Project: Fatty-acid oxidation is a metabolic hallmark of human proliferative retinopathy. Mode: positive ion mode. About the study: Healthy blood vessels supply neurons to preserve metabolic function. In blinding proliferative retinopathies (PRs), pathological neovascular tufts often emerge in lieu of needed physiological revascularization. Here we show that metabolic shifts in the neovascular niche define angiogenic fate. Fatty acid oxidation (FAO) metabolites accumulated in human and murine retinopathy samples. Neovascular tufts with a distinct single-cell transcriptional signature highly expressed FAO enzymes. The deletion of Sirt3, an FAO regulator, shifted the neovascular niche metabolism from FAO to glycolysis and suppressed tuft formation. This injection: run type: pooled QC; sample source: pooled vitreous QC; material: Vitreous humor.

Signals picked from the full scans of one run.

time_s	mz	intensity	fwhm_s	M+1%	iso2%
19	77.038	1.9e6	2	-	-
20	73.065	2.3e6	2	-	-
21	75.044	2.0e6	2	-	-
21	109.101	1.7e6	2	-	-
25	171.149	2.5e6	74	-	-
25	114.091	1.9e6	5	-	-
28	74.096	4.5e6	2	-	-
33	74.096	3.9e6	8	-	-
34	114.091	1.7e6	6	-	-
39	158.027	2.4e6	14	-	-
45	158.027	2.5e6	3	-	-
52	124.087	1.7e6	24	-	-
54	198.185	3.8e6	46	-	-
63	124.087	1.6e6	7	-	-
64	158.027	2.5e6	29	-	-
68	232.027	7.0e6	7	8	4
68	152.071	2.0e6	6	8	-
76	124.087	2.9e6	13	6	-
85	124.087	1.9e6	4	-	-
87	158.027	2.5e6	5	-	-
90	158.027	2.3e6	4	-	-
96	369.352	6.7e6	5	28	4
98	219.174	5.2e6	4	14	1
98	776.233	2.1e6	4	66	42
98	663.454	5.7e6	5	39	10
99	536.166	8.7e6	4	41	26
99	621.311	4.0e6	4	32	7
99	702.214	3.3e6	4	55	33
100	628.195	3.7e6	4	47	27
100	637.306	1.8e7	4	34	6
100	371.101	1.1e7	5	22	16
100	654.332	8.2e6	4	36	7
100	355.070	1.9e6	6	-	-
100	554.176	1.7e6	4	39	24
101	445.120	3.7e6	6	24	19
101	391.284	5.6e6	4	23	3
101	531.274	4.3e6	4	32	6
101	223.064	4.1e6	6	5	8
102	363.253	2.2e6	4	22	-
102	297.083	1.8e6	5	5	12
102	315.253	1.1e7	4	18	2
102	259.191	1.8e6	4	13	-
103	172.115	1.7e6	7	8	-
104	149.023	5.9e7	3	9	1
104	199.169	2.9e6	4	10	-
104	111.117	2.4e6	5	9	-
104	149.023	6.0e7	4	8	1
104	279.159	2.9e7	5	18	1
104	205.086	1.5e7	4	13	-
104	484.254	1.2e7	4	25	4
104	506.239	2.2e6	4	27	-
105	163.075	5.1e6	4	9	-
105	124.087	2.5e6	32	-	-
106	269.100	6.1e6	4	15	4
106	531.408	5.8e6	4	32	5
106	249.185	2.3e6	6	16	-
107	119.086	2.0e6	2	-	-
108	119.085	4.6e6	2	-	-
108	452.322	5.1e6	4	23	3
108	413.217	2.0e6	4	21	-
109	123.080	2.5e6	3	-	-
110	358.259	4.3e7	4	21	2
110	119.086	8.1e6	2	-	-
110	291.196	2.3e6	6	17	-
110	323.222	2.3e6	4	19	-
110	394.236	2.3e6	4	20	31
110	305.211	1.7e6	4	20	-
112	267.172	1.8e7	4	13	-
112	211.109	5.0e6	4	8	-
112	98.984	4.0e6	4	-	-
112	155.047	2.3e6	3	-	-
113	344.243	2.5e6	3	17	-
113	123.080	3.6e6	9	-	-
113	291.180	2.7e6	3	14	-
114	135.080	6.6e6	6	-	-
114	120.089	2.0e6	5	-	-
115	460.269	7.2e6	5	28	5
115	212.020	2.1e6	3	12	9
115	163.075	1.8e6	5	10	19
116	119.086	4.7e7	3	10	-
116	399.251	4.4e7	4	18	2
116	281.138	1.6e7	4	15	-
116	135.080	1.5e7	4	10	-
116	397.201	4.4e6	4	31	-
117	415.212	3.1e8	4	27	3
117	432.238	4.7e7	4	24	4
117	437.193	1.3e7	4	29	3
117	295.118	4.6e6	4	15	-
117	107.085	2.2e6	5	8	-
117	338.342	7.2e7	4	24	2
117	198.185	5.7e6	20	15	-
117	209.154	4.1e6	2	17	-
117	453.167	3.5e6	5	30	5
117	191.143	2.8e6	2	16	-
118	387.193	5.6e6	3	18	-
118	285.094	2.3e6	4	23	-
118	290.160	1.6e6	5	13	-
118	226.180	2.6e7	4	13	-
118	228.196	2.0e7	4	14	1
118	244.191	9.6e6	3	12	-
